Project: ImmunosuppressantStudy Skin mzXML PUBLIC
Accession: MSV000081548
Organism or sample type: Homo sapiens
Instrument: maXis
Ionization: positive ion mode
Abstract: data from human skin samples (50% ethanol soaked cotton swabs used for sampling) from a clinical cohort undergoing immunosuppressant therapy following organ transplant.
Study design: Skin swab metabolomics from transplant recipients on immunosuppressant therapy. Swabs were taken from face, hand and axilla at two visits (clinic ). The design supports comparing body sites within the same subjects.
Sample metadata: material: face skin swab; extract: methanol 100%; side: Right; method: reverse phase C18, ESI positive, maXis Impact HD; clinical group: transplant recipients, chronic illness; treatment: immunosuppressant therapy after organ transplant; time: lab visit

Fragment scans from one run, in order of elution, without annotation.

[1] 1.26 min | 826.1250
BEGIN PEAKS
(188.0705; 42)
(189.0739; 7)
(205.0974; 17)
(217.1175; 8)
(241.0784; 7)
(311.0432; 11)
(369.1195; 5)
(437.9871; 8)
(477.9696; 7)
(539.9997; 8)
(545.0928; 7)
(548.1424; 10)
(592.2052; 7)
(622.0283; 100)
(623.0310; 10)
(624.0282; 5)
END PEAKS

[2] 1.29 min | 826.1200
BEGIN PEAKS
(143.0688; 7)
(144.0805; 6)
(146.0612; 6)
(188.0317; 6)
(188.0706; 36)
(189.0717; 6)
(205.1011; 15)
(342.0694; 7)
(477.9939; 5)
(621.7584; 6)
(621.9036; 6)
(621.9649; 11)
(622.0259; 100)
(623.0300; 13)
(624.0134; 8)
END PEAKS

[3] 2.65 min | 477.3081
BEGIN PEAKS
(87.0457; 34)
(89.0583; 86)
(103.0530; 33)
(109.0636; 33)
(116.9870; 33)
(128.0588; 31)
(129.0568; 33)
(133.0859; 95)
(137.0604; 90)
(159.0484; 32)
(169.0536; 33)
(185.0952; 32)
(205.0878; 62)
(209.1489; 35)
(211.0787; 46)
(217.1204; 31)
(221.1336; 46)
(225.0909; 54)
(237.0931; 61)
(241.0824; 38)
(245.0899; 59)
(249.0696; 45)
(249.1113; 63)
(255.1091; 40)
(267.1555; 100)
(269.1573; 42)
(271.1408; 36)
(277.1049; 36)
(279.1354; 63)
(281.1610; 32)
(288.1021; 33)
(293.1060; 34)
(297.1124; 41)
(299.1372; 38)
(311.1205; 35)
(431.1498; 34)
END PEAKS

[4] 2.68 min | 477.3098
BEGIN PEAKS
(89.0585; 100)
(110.1060; 13)
(121.0890; 13)
(123.0450; 18)
(131.0567; 17)
(131.0736; 18)
(133.0860; 97)
(134.9990; 13)
(146.0280; 14)
(171.0949; 13)
(177.1145; 27)
(179.0723; 14)
(186.9938; 13)
(197.0619; 14)
(199.0744; 19)
(211.0782; 38)
(222.0782; 13)
(225.0923; 40)
(237.1154; 13)
(238.0962; 17)
(249.1063; 13)
(260.1031; 13)
(267.1582; 19)
(275.1331; 15)
(279.1393; 43)
(280.1436; 13)
(281.1365; 20)
(297.1466; 16)
(303.1321; 18)
(320.1011; 15)
(327.1027; 16)
(363.1225; 13)
(372.2329; 14)
(387.4638; 14)
(392.0952; 13)
(459.2844; 13)
END PEAKS

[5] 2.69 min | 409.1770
BEGIN PEAKS
(95.0514; 10)
(121.0650; 10)
(123.0787; 11)
(136.0594; 24)
(139.0809; 11)
(143.0863; 10)
(159.0794; 12)
(173.0966; 9)
(175.0735; 9)
(178.0728; 14)
(179.1160; 9)
(184.0718; 28)
(187.0729; 10)
(190.9881; 9)
(193.0889; 12)
(195.0976; 10)
(200.0401; 10)
(201.0876; 12)
(201.1118; 14)
(216.9826; 11)
(217.0823; 13)
(223.1360; 9)
(233.1106; 12)
(249.0735; 9)
(249.1106; 14)
(251.1218; 12)
(267.1584; 10)
(271.1245; 11)
(278.1605; 100)
(279.1641; 30)
(335.0709; 10)
(354.6807; 10)
(356.0772; 9)
(357.1753; 10)
(407.2042; 11)
(409.1798; 21)
END PEAKS

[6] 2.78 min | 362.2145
BEGIN PEAKS
(77.0374; 8)
(97.0675; 8)
(99.0454; 9)
(107.0868; 8)
(108.0510; 8)
(109.0490; 8)
(110.0501; 8)
(124.0553; 8)
(130.0336; 8)
(134.9943; 8)
(138.1266; 7)
(140.0477; 16)
(144.0900; 9)
(147.0380; 10)
(152.0472; 8)
(155.0702; 7)
(163.0717; 8)
(164.0880; 9)
(165.0460; 9)
(165.0767; 7)
(167.0680; 9)
(169.0897; 9)
(171.0648; 8)
(175.1140; 11)
(176.1459; 10)
(181.0492; 100)
(182.0513; 17)
(183.0228; 8)
(183.0529; 10)
(185.1357; 7)
(193.0936; 8)
(208.1018; 8)
(223.0923; 8)
(232.0803; 8)
(234.1318; 8)
(322.1868; 8)
END PEAKS

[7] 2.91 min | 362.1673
BEGIN PEAKS
(105.0718; 10)
(109.0283; 7)
(123.0454; 13)
(130.0374; 7)
(131.0879; 6)
(137.0604; 12)
(140.0450; 7)
(141.0474; 7)
(145.0644; 6)
(147.0428; 9)
(151.0398; 9)
(153.0569; 8)
(157.0630; 7)
(161.0590; 13)
(161.0961; 13)
(162.0663; 12)
(163.0736; 14)
(165.0717; 9)
(167.0710; 22)
(174.0685; 7)
(181.0497; 100)
(181.0836; 12)
(182.0512; 15)
(195.0809; 10)
(223.1100; 7)
(225.0911; 13)
(240.0799; 8)
(241.0812; 10)
(242.0988; 6)
(251.0684; 7)
(251.1029; 9)
(253.0850; 8)
(255.0651; 9)
(268.0691; 7)
(269.0811; 6)
(270.0878; 8)
END PEAKS

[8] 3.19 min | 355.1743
BEGIN PEAKS
(95.0685; 9)
(99.0455; 10)
(100.9733; 9)
(119.0574; 10)
(123.0427; 16)
(127.0752; 8)
(132.0901; 11)
(133.0302; 13)
(133.0636; 13)
(135.0776; 22)
(136.0835; 8)
(137.0603; 11)
(141.0394; 11)
(156.0837; 9)
(163.0404; 9)
(171.0402; 11)
(171.0662; 11)
(175.0719; 11)
(177.0523; 12)
(189.0569; 16)
(197.1243; 9)
(199.0230; 10)
(202.1097; 10)
(203.0394; 10)
(203.1059; 11)
(205.0494; 100)
(206.0521; 21)
(210.0975; 8)
(212.1026; 8)
(217.0449; 24)
(219.0614; 14)
(225.0706; 10)
(247.0618; 9)
(276.1712; 8)
(314.1839; 9)
(353.1918; 39)
END PEAKS

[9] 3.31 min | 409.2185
BEGIN PEAKS
(107.0507; 20)
(107.0835; 13)
(119.0878; 15)
(128.0385; 10)
(130.0814; 11)
(134.1080; 13)
(135.0811; 11)
(139.0770; 22)
(145.1035; 14)
(146.0641; 11)
(149.0938; 17)
(153.0961; 12)
(154.0626; 13)
(163.0744; 13)
(165.1203; 11)
(173.0829; 11)
(181.1258; 11)
(183.1054; 18)
(188.0710; 12)
(205.1163; 11)
(207.1416; 15)
(208.0720; 11)
(208.1047; 11)
(213.1296; 12)
(221.1561; 11)
(226.0756; 12)
(229.0677; 14)
(268.1213; 13)
(275.1231; 23)
(279.1710; 13)
(301.1728; 12)
(347.2262; 14)
(389.1957; 17)
(391.2111; 17)
(407.2041; 100)
(409.2237; 26)
END PEAKS

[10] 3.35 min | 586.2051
BEGIN PEAKS
(133.0332; 6)
(147.0477; 6)
(151.0426; 6)
(151.1098; 5)
(155.0657; 6)
(157.0880; 6)
(163.0784; 6)
(165.0877; 9)
(167.1043; 8)
(167.1558; 6)
(169.0484; 6)
(176.1222; 6)
(181.0498; 100)
(182.0548; 12)
(184.0732; 12)
(191.1367; 5)
(199.0582; 11)
(207.1020; 9)
(217.1644; 9)
(220.1947; 7)
(232.1785; 6)
(235.1171; 6)
(249.0778; 6)
(265.0836; 7)
(281.1367; 6)
(283.0835; 6)
(283.1499; 6)
(305.1274; 10)
(325.0994; 8)
(325.1973; 6)
(327.1531; 7)
(343.0939; 7)
(366.1925; 7)
(455.1417; 6)
(527.3120; 6)
(583.3436; 8)
END PEAKS

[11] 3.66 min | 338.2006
BEGIN PEAKS
(95.0436; 62)
(95.0844; 50)
(105.0744; 53)
(111.0799; 67)
(119.0532; 60)
(120.0788; 50)
(129.0693; 52)
(134.0497; 63)
(137.0594; 57)
(146.1100; 50)
(149.0967; 57)
(151.0741; 63)
(158.0630; 58)
(165.1255; 62)
(174.1089; 52)
(177.0901; 67)
(179.1081; 97)
(179.1507; 53)
(183.1093; 70)
(190.1223; 55)
(192.1210; 55)
(196.0355; 52)
(199.0762; 53)
(207.0691; 53)
(213.1298; 55)
(219.0262; 60)
(231.0857; 58)
(235.1474; 55)
(246.1511; 53)
(248.1736; 65)
(249.1408; 67)
(280.1837; 57)
(281.1111; 60)
(318.1749; 55)
(319.1909; 55)
(338.2039; 100)
END PEAKS

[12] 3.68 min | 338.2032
BEGIN PEAKS
(82.0508; 39)
(91.0508; 53)
(97.0519; 30)
(101.0654; 32)
(107.0826; 37)
(109.0678; 34)
(120.0787; 51)
(121.0978; 38)
(125.0568; 34)
(125.0991; 30)
(126.1034; 30)
(133.8791; 31)
(134.0289; 31)
(135.0291; 30)
(137.0614; 55)
(139.0739; 50)
(143.0854; 40)
(145.1006; 30)
(150.0697; 33)
(151.0633; 34)
(158.0780; 32)
(159.0811; 60)
(161.0957; 31)
(164.0575; 32)
(167.0749; 46)
(174.0773; 31)
(176.0724; 35)
(176.1064; 30)
(187.0499; 39)
(191.1096; 31)
(231.1219; 35)
(265.8774; 30)
(279.0972; 30)
(285.0983; 37)
(295.0971; 31)
(338.2013; 100)
END PEAKS

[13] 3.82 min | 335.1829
BEGIN PEAKS
(80.0571; 5)
(81.0366; 5)
(93.0718; 5)
(94.0406; 6)
(95.0514; 4)
(97.0640; 5)
(99.0812; 5)
(107.0473; 5)
(111.0819; 5)
(121.1022; 5)
(131.0872; 5)
(134.0924; 4)
(141.0252; 5)
(147.0478; 5)
(149.0128; 4)
(149.0964; 6)
(151.0765; 9)
(151.1132; 4)
(157.1022; 7)
(159.0811; 4)
(159.1150; 6)
(161.1297; 5)
(165.0922; 6)
(167.0689; 15)
(182.0920; 5)
(183.0607; 5)
(187.1110; 4)
(191.1010; 5)
(219.0603; 5)
(223.9756; 5)
(240.1176; 4)
(287.1227; 4)
(288.2171; 4)
(301.1487; 5)
(333.1984; 6)
(335.1840; 100)
END PEAKS

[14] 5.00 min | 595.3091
BEGIN PEAKS
(79.0541; 8)
(99.0455; 10)
(107.0886; 10)
(123.0750; 9)
(125.0975; 20)
(141.0946; 9)
(169.1235; 8)
(171.1002; 15)
(175.1015; 8)
(183.1007; 10)
(185.0952; 9)
(189.1139; 8)
(191.1054; 8)
(209.0798; 13)
(211.0911; 8)
(227.1286; 9)
(233.1596; 7)
(263.1277; 9)
(267.1580; 11)
(291.1965; 11)
(293.1704; 7)
(351.1745; 8)
(377.2002; 8)
(379.2099; 8)
(387.2044; 9)
(407.2027; 13)
(409.1805; 18)
(409.2194; 27)
(423.1991; 8)
(435.2016; 22)
(437.2083; 11)
(521.2757; 9)
(524.2709; 8)
(579.3528; 7)
(593.3240; 24)
(595.3096; 100)
END PEAKS

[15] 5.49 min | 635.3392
BEGIN PEAKS
(125.0939; 5)
(163.1088; 9)
(177.0935; 5)
(187.0756; 5)
(189.1127; 8)
(207.1085; 5)
(211.0902; 5)
(227.1316; 9)
(228.1328; 8)
(237.1440; 5)
(241.1428; 6)
(245.1354; 10)
(249.1091; 30)
(250.1122; 10)
(263.1212; 5)
(277.1725; 8)
(289.1419; 8)
(377.1843; 5)
(387.2352; 6)
(391.2125; 5)
(409.2184; 8)
(410.2156; 5)
(411.2384; 7)
(416.2344; 5)
(419.2475; 6)
(429.2509; 6)
(445.2564; 5)
(445.2900; 5)
(447.2339; 17)
(448.2433; 8)
(451.2303; 5)
(455.2687; 5)
(475.2284; 9)
(633.3545; 7)
(633.4085; 11)
(635.3403; 100)
END PEAKS

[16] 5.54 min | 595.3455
BEGIN PEAKS
(97.1007; 12)
(119.0944; 10)
(125.0940; 18)
(135.0782; 14)
(138.1337; 12)
(161.1297; 10)
(189.1102; 26)
(192.9748; 11)
(193.1203; 15)
(201.1542; 12)
(209.1098; 22)
(211.0953; 12)
(213.1074; 16)
(227.1263; 19)
(227.1609; 11)
(245.1381; 19)
(249.1069; 11)
(249.1451; 14)
(267.1217; 18)
(287.1430; 11)
(291.1677; 13)
(325.1736; 11)
(333.2050; 11)
(359.2240; 15)
(370.2471; 12)
(407.2413; 17)
(408.2442; 20)
(409.2198; 17)
(435.2362; 18)
(435.2753; 18)
(437.2181; 11)
(455.2309; 18)
(457.2462; 11)
(579.3325; 13)
(593.3328; 36)
(595.3455; 100)
END PEAKS

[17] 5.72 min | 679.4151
BEGIN PEAKS
(91.0519; 5)
(147.1141; 7)
(153.0903; 6)
(165.1029; 5)
(167.1059; 7)
(184.0716; 8)
(195.0911; 5)
(209.1562; 7)
(223.1380; 6)
(227.1290; 7)
(227.1988; 8)
(236.1012; 5)
(241.1474; 5)
(245.1201; 5)
(245.1483; 6)
(246.1507; 5)
(249.1077; 11)
(265.1384; 6)
(277.2207; 6)
(290.1751; 5)
(293.1646; 5)
(339.1949; 5)
(349.2405; 5)
(394.2231; 5)
(423.2358; 5)
(435.2029; 5)
(471.2619; 5)
(472.3563; 5)
(477.2437; 5)
(489.2556; 9)
(491.2112; 5)
(491.3078; 12)
(561.3356; 6)
(676.4092; 8)
(677.3530; 25)
(679.4162; 100)
END PEAKS

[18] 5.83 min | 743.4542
BEGIN PEAKS
(97.0997; 13)
(123.0808; 18)
(125.0962; 54)
(135.0805; 16)
(155.1104; 15)
(165.1220; 15)
(171.1011; 29)
(189.1125; 57)
(193.1222; 24)
(211.1315; 22)
(227.1280; 100)
(228.1311; 14)
(245.1402; 21)
(267.1630; 17)
(275.1995; 38)
(277.1366; 14)
(293.2115; 27)
(294.2138; 14)
(309.2081; 15)
(345.2012; 19)
(397.2242; 33)
(398.2242; 21)
(399.2357; 38)
(400.2299; 14)
(415.2309; 32)
(416.2383; 37)
(419.2459; 17)
(437.2521; 15)
(455.2634; 14)
(519.3318; 14)
(537.3517; 25)
(551.3150; 13)
(569.3374; 19)
(740.4354; 22)
(741.3946; 13)
(741.4421; 16)
END PEAKS

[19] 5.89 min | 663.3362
BEGIN PEAKS
(95.0837; 8)
(111.0818; 8)
(125.0972; 12)
(127.1094; 8)
(149.1323; 9)
(157.0844; 7)
(167.1066; 8)
(173.1335; 7)
(175.1086; 7)
(181.0874; 6)
(191.1070; 6)
(203.1088; 6)
(205.1212; 7)
(213.1138; 7)
(221.0760; 6)
(227.1253; 8)
(229.1573; 6)
(245.1173; 7)
(249.1436; 8)
(259.1467; 7)
(263.1938; 6)
(283.1633; 9)
(284.1304; 6)
(299.1680; 7)
(317.1757; 8)
(335.1989; 7)
(366.2303; 6)
(393.2150; 7)
(395.2492; 6)
(477.2829; 6)
(484.3161; 6)
(521.3182; 6)
(660.3608; 7)
(661.3819; 10)
(661.4089; 8)
(663.3331; 100)
END PEAKS

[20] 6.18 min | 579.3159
BEGIN PEAKS
(123.0787; 16)
(125.0969; 10)
(137.0645; 8)
(141.0881; 8)
(172.1227; 8)
(189.1118; 14)
(203.0651; 7)
(205.0963; 9)
(209.0775; 45)
(209.1114; 13)
(210.0836; 10)
(211.0928; 12)
(237.1490; 7)
(242.2846; 7)
(245.1416; 8)
(253.1020; 9)
(265.1082; 7)
(278.1438; 7)
(291.2050; 10)
(293.2150; 9)
(294.1740; 8)
(301.1409; 27)
(311.2012; 7)
(319.1683; 8)
(321.2488; 8)
(327.1855; 8)
(341.1823; 7)
(358.2410; 10)
(369.2278; 9)
(391.2072; 39)
(392.2119; 13)
(393.2227; 10)
(405.2119; 8)
(435.1986; 22)
(577.3328; 40)
(579.3124; 100)
END PEAKS

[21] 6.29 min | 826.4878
BEGIN PEAKS
(97.0996; 4)
(98.1068; 3)
(109.0969; 3)
(125.0934; 7)
(139.0739; 3)
(165.0890; 5)
(171.1016; 9)
(177.0936; 4)
(189.1110; 27)
(190.1158; 7)
(199.1555; 4)
(203.1050; 5)
(211.1293; 3)
(223.1260; 3)
(227.1275; 100)
(228.0910; 3)
(228.1323; 19)
(229.1417; 3)
(239.2345; 6)
(245.1387; 94)
(246.1431; 20)
(257.2493; 4)
(263.2000; 4)
(293.2034; 4)
(313.2733; 98)
(314.2774; 15)
(319.2234; 4)
(453.2405; 4)
(483.3662; 42)
(484.3699; 11)
(485.3698; 4)
(509.3077; 3)
(567.3066; 4)
(823.4576; 8)
(824.4827; 5)
(826.4944; 6)
END PEAKS

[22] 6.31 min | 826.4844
BEGIN PEAKS
(101.0594; 2)
(105.0703; 3)
(125.0961; 11)
(149.1373; 2)
(150.0990; 3)
(165.1255; 3)
(189.1116; 19)
(190.1120; 4)
(227.1279; 58)
(228.1305; 11)
(239.2390; 6)
(242.2828; 5)
(245.1381; 100)
(246.1404; 17)
(281.1544; 3)
(313.2739; 57)
(314.2780; 18)
(323.1458; 3)
(329.1482; 4)
(362.2402; 3)
(415.2242; 3)
(445.2943; 3)
(459.2549; 3)
(483.3671; 31)
(484.3687; 6)
(485.3735; 3)
(499.3188; 3)
(529.2924; 3)
(590.3847; 3)
(609.2984; 3)
(627.4274; 2)
(696.4807; 3)
(823.4703; 3)
(823.5331; 3)
(824.5103; 6)
(826.4918; 6)
END PEAKS

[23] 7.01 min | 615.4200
BEGIN PEAKS
(93.0670; 8)
(111.0883; 7)
(119.0771; 7)
(125.0568; 7)
(133.1038; 7)
(137.0942; 9)
(139.0794; 9)
(149.1269; 7)
(171.1135; 7)
(189.1127; 10)
(191.1148; 7)
(201.0978; 7)
(201.1599; 8)
(203.0529; 11)
(227.1037; 7)
(239.1376; 7)
(241.1552; 9)
(267.1747; 7)
(269.1216; 8)
(305.2092; 11)
(317.1725; 8)
(335.2278; 9)
(345.2015; 10)
(383.2108; 8)
(407.2897; 8)
(411.1859; 7)
(413.2127; 7)
(415.7629; 7)
(431.2742; 9)
(611.8032; 8)
(612.8068; 16)
(613.3063; 11)
(613.3450; 9)
(613.3864; 8)
(613.4362; 10)
(615.4228; 100)
END PEAKS

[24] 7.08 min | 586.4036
BEGIN PEAKS
(83.0859; 9)
(95.0882; 8)
(109.1005; 14)
(133.1060; 9)
(135.0767; 8)
(149.0954; 11)
(153.0917; 8)
(161.0968; 10)
(175.1196; 9)
(176.1090; 8)
(195.1747; 8)
(197.0770; 14)
(209.0826; 9)
(209.1133; 9)
(213.1089; 11)
(217.1450; 10)
(221.1354; 8)
(227.1269; 9)
(229.0919; 9)
(241.0969; 9)
(254.2080; 9)
(258.0676; 9)
(263.2439; 10)
(265.0759; 8)
(266.2054; 9)
(283.1982; 10)
(305.2890; 9)
(315.1575; 12)
(329.2492; 8)
(330.1749; 8)
(335.2522; 11)
(353.2246; 8)
(371.2301; 10)
(399.2397; 8)
(584.4718; 8)
(586.3979; 100)
END PEAKS

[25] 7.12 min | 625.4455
BEGIN PEAKS
(95.0865; 5)
(105.0680; 5)
(109.0980; 5)
(133.0804; 5)
(133.0991; 4)
(135.1191; 6)
(137.1304; 5)
(155.1413; 5)
(159.1157; 5)
(171.1147; 7)
(173.1311; 5)
(175.1117; 4)
(211.0953; 6)
(215.1427; 9)
(229.1592; 12)
(265.1964; 5)
(281.1861; 4)
(281.2462; 5)
(299.1953; 21)
(319.2401; 5)
(349.2688; 8)
(371.2533; 5)
(393.9693; 6)
(395.3306; 6)
(419.3314; 8)
(437.3391; 16)
(438.3432; 7)
(455.9928; 6)
(476.0010; 6)
(477.9880; 5)
(540.0087; 16)
(541.0076; 7)
(558.0160; 4)
(622.0281; 100)
(623.0314; 44)
(623.4201; 10)
END PEAKS

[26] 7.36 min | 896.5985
BEGIN PEAKS
(89.0563; 5)
(109.0990; 9)
(119.0509; 6)
(127.0175; 5)
(133.0876; 5)
(139.1091; 5)
(159.1212; 5)
(163.1583; 5)
(164.0804; 6)
(167.0605; 5)
(171.0818; 5)
(177.1358; 6)
(201.1739; 5)
(245.1366; 7)
(283.2630; 14)
(284.2657; 12)
(295.1894; 5)
(309.2104; 9)
(315.2508; 5)
(317.1772; 6)
(342.2536; 6)
(394.2867; 7)
(411.2797; 5)
(427.2304; 7)
(451.3701; 5)
(495.2728; 6)
(534.3732; 7)
(541.3263; 5)
(695.4400; 5)
(705.4365; 5)
(820.5021; 6)
(892.6168; 5)
(893.5439; 8)
(893.6355; 10)
(894.5646; 9)
(896.5988; 100)
END PEAKS

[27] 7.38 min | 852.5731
BEGIN PEAKS
(95.0863; 6)
(127.0759; 4)
(134.0981; 4)
(140.0620; 4)
(150.1039; 3)
(165.0914; 5)
(177.0996; 4)
(184.0726; 5)
(189.1103; 5)
(195.1053; 5)
(240.1456; 3)
(245.1554; 4)
(283.2607; 9)
(284.2722; 11)
(285.2711; 9)
(302.0583; 4)
(333.2398; 3)
(337.1982; 5)
(357.2167; 4)
(363.2149; 4)
(411.3162; 4)
(437.2249; 5)
(457.2534; 4)
(465.3714; 3)
(507.3667; 4)
(551.3270; 3)
(571.2598; 4)
(645.3464; 4)
(667.4427; 4)
(848.6191; 5)
(849.5233; 6)
(849.9279; 5)
(850.5304; 8)
(850.5709; 4)
(850.5853; 8)
(852.5739; 100)
END PEAKS

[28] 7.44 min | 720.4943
BEGIN PEAKS
(184.0737; 1)
(283.2646; 4)
(284.2646; 2)
(285.2704; 2)
(463.2509; 1)
(717.4762; 2)
(720.4944; 100)
END PEAKS

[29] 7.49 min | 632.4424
BEGIN PEAKS
(110.1065; 2)
(133.0945; 2)
(169.1313; 1)
(191.1808; 2)
(215.1406; 2)
(218.1723; 1)
(243.1235; 2)
(255.1497; 2)
(275.1661; 1)
(277.0954; 1)
(283.2599; 2)
(313.2827; 2)
(327.1352; 1)
(333.1628; 2)
(336.2566; 1)
(353.2681; 2)
(359.2105; 2)
(375.1972; 3)
(376.1949; 2)
(405.2242; 2)
(409.3436; 2)
(420.7885; 1)
(430.2862; 2)
(440.2448; 2)
(447.2703; 2)
(473.3169; 2)
(479.6518; 2)
(494.1701; 1)
(503.3182; 2)
(525.3448; 2)
(542.3718; 2)
(629.3850; 2)
(629.4243; 3)
(630.2832; 2)
(630.4143; 2)
(632.4413; 100)
END PEAKS

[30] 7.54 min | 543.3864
BEGIN PEAKS
(105.0724; 2)
(107.0515; 2)
(133.0993; 2)
(147.1179; 2)
(151.0741; 2)
(155.0828; 2)
(177.1333; 2)
(181.1018; 2)
(183.0608; 2)
(189.1296; 3)
(194.1136; 2)
(195.1041; 2)
(204.1508; 2)
(215.0626; 2)
(225.0439; 2)
(227.2331; 2)
(228.8510; 2)
(231.1190; 2)
(233.1137; 2)
(247.1279; 3)
(249.1059; 2)
(267.1227; 2)
(267.1675; 2)
(275.2852; 2)
(283.2644; 4)
(284.2691; 2)
(285.2813; 2)
(287.1540; 2)
(293.2119; 3)
(336.2567; 2)
(416.2869; 2)
(448.2240; 2)
(492.4939; 2)
(493.3472; 2)
(541.3481; 2)
(543.3862; 100)
END PEAKS

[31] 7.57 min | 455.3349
BEGIN PEAKS
(56.9249; 4)
(97.1010; 4)
(109.0608; 4)
(109.1053; 4)
(120.0893; 7)
(135.0453; 4)
(173.0804; 4)
(185.1278; 4)
(187.1492; 4)
(205.1592; 4)
(205.1992; 4)
(217.1029; 4)
(232.1707; 5)
(257.2239; 5)
(268.1782; 4)
(285.2646; 3)
(307.1989; 5)
(310.1870; 4)
(313.2635; 4)
(319.2022; 4)
(350.3435; 4)
(354.2308; 4)
(369.2329; 3)
(452.5431; 5)
(453.2390; 4)
(453.2829; 4)
(455.3342; 100)
END PEAKS

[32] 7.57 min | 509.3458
BEGIN PEAKS
(84.0398; 6)
(95.0825; 6)
(97.1010; 7)
(107.0817; 6)
(109.1011; 6)
(123.1224; 6)
(125.0947; 8)
(131.0850; 5)
(133.1021; 6)
(145.0654; 7)
(149.1295; 8)
(161.0984; 6)
(163.1152; 7)
(173.1347; 5)
(187.1519; 6)
(193.1206; 6)
(195.1025; 8)
(203.1192; 5)
(212.1085; 6)
(224.0740; 6)
(255.1330; 6)
(255.2666; 7)
(279.1612; 6)
(297.2752; 7)
(313.2734; 6)
(315.2793; 5)
(318.2672; 6)
(319.2268; 9)
(365.2271; 8)
(389.2614; 6)
(391.3071; 8)
(467.2421; 5)
(506.3548; 5)
(506.4237; 6)
(507.3265; 15)
(509.3428; 100)
END PEAKS

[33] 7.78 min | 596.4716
BEGIN PEAKS
(89.0582; 5)
(95.0855; 5)
(97.1009; 4)
(135.0800; 4)
(141.0560; 5)
(147.1146; 6)
(151.1866; 5)
(173.1221; 5)
(184.0782; 5)
(184.0995; 5)
(205.1278; 4)
(214.1348; 4)
(255.2347; 5)
(256.2314; 5)
(275.1925; 5)
(283.0173; 6)
(297.1841; 5)
(297.2784; 100)
(298.2831; 26)
(311.2903; 12)
(312.2913; 10)
(317.1525; 5)
(319.1665; 4)
(319.2232; 6)
(328.2563; 5)
(337.1591; 5)
(339.2870; 7)
(359.9959; 4)
(364.1452; 5)
(404.2665; 4)
(423.3455; 5)
(425.2570; 4)
(441.7795; 5)
(491.3629; 5)
(507.3631; 4)
(594.3942; 7)
END PEAKS

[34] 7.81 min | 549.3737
BEGIN PEAKS
(111.1155; 16)
(115.0757; 18)
(161.0970; 16)
(173.1170; 20)
(175.1431; 20)
(202.9801; 21)
(205.0850; 22)
(210.0745; 16)
(211.0906; 16)
(223.1538; 18)
(235.0892; 12)
(293.1654; 15)
(297.2797; 86)
(298.2821; 11)
(298.3476; 25)
(299.3407; 11)
(311.2989; 25)
(312.3004; 14)
(351.1976; 16)
(439.2926; 16)
(449.3306; 17)
(546.3680; 25)
(546.6084; 22)
(547.3196; 14)
(547.3619; 43)
(549.3768; 100)
END PEAKS

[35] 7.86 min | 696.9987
BEGIN PEAKS
(87.0438; 45)
(101.0234; 56)
(101.0714; 49)
(123.1158; 53)
(140.0950; 45)
(145.0442; 53)
(184.0763; 48)
(191.0818; 45)
(193.1547; 56)
(196.0912; 47)
(219.1411; 48)
(223.1440; 52)
(233.1775; 69)
(238.1562; 56)
(243.1236; 51)
(253.1932; 47)
(283.2643; 59)
(292.2714; 51)
(305.2961; 45)
(311.2955; 56)
(313.1974; 47)
(338.2022; 55)
(352.1387; 48)
(359.2521; 52)
(373.1997; 49)
(389.2535; 62)
(401.2255; 100)
(407.2954; 45)
(439.2468; 51)
(451.3492; 45)
(505.3377; 47)
(545.3657; 70)
(621.4130; 48)
(693.4148; 55)
(695.4457; 79)
(695.4908; 64)
END PEAKS

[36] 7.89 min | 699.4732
BEGIN PEAKS
(91.0520; 8)
(97.1010; 14)
(107.0865; 7)
(109.1011; 7)
(117.0913; 9)
(123.0429; 7)
(133.0870; 9)
(135.0823; 7)
(135.1183; 14)
(150.1307; 8)
(167.1055; 8)
(191.1781; 8)
(205.1564; 8)
(227.1238; 14)
(229.1221; 8)
(234.1777; 9)
(241.1187; 7)
(269.0268; 7)
(270.2506; 10)
(272.1814; 7)
(330.1497; 9)
(337.1848; 9)
(349.1651; 7)
(363.2036; 8)
(380.7549; 8)
(387.1896; 8)
(389.2507; 9)
(401.2276; 24)
(403.2583; 11)
(419.2418; 13)
(420.2537; 8)
(449.2954; 7)
(496.3269; 9)
(505.3280; 9)
(697.4698; 9)
(699.4730; 100)
END PEAKS

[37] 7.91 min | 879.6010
BEGIN PEAKS
(111.0442; 1)
(133.0863; 1)
(137.0988; 1)
(152.1039; 1)
(167.1018; 1)
(178.1212; 1)
(189.0912; 1)
(189.1322; 1)
(193.1243; 1)
(221.1296; 1)
(227.1966; 1)
(255.2274; 1)
(271.2065; 1)
(283.2617; 1)
(299.0754; 1)
(303.2328; 1)
(309.2768; 1)
(311.2940; 15)
(312.2963; 14)
(313.3003; 4)
(361.2440; 1)
(398.0525; 1)
(468.2456; 1)
(533.2233; 1)
(545.3766; 1)
(589.4270; 1)
(635.1478; 1)
(735.4069; 1)
(806.2608; 1)
(852.1065; 1)
(875.6460; 2)
(876.5194; 1)
(876.6417; 1)
(877.5554; 1)
(877.5981; 2)
(879.6003; 100)
END PEAKS

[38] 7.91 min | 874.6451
BEGIN PEAKS
(89.0601; 3)
(133.0855; 6)
(177.1134; 6)
(311.2945; 100)
(312.2971; 22)
(313.3002; 4)
(874.6428; 7)
END PEAKS

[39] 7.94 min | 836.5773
BEGIN PEAKS
(45.9254; 1)
(115.0758; 1)
(119.0510; 1)
(167.0547; 1)
(168.0712; 1)
(175.1301; 2)
(183.1443; 1)
(184.0716; 2)
(205.1936; 1)
(227.2042; 1)
(259.0542; 1)
(265.1649; 1)
(309.2744; 1)
(311.2951; 8)
(312.2976; 7)
(313.3003; 5)
(337.2289; 2)
(505.3467; 2)
(604.8337; 1)
(649.3242; 1)
(747.5812; 1)
(820.4802; 1)
(832.6286; 2)
(833.5170; 2)
(833.8498; 1)
(834.4240; 1)
(834.5446; 2)
(834.8617; 2)
(836.5793; 100)
END PEAKS

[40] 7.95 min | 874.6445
BEGIN PEAKS
(95.0844; 7)
(117.0927; 6)
(119.0510; 8)
(124.0811; 6)
(125.0947; 6)
(133.0852; 13)
(147.0470; 6)
(153.0929; 6)
(159.1139; 6)
(163.0774; 9)
(177.1163; 8)
(189.1055; 7)
(207.1026; 9)
(213.1104; 7)
(283.2628; 27)
(284.2644; 15)
(295.1487; 8)
(311.1551; 7)
(311.1966; 6)
(311.2948; 100)
(312.2974; 29)
(322.2016; 6)
(347.1788; 6)
(357.2659; 6)
(413.1602; 6)
(429.0899; 10)
(443.3790; 7)
(531.2833; 7)
(549.3511; 6)
(641.2808; 6)
(685.4567; 6)
(794.9557; 6)
(830.3610; 6)
(871.9863; 6)
(872.5586; 9)
(874.6448; 13)
END PEAKS
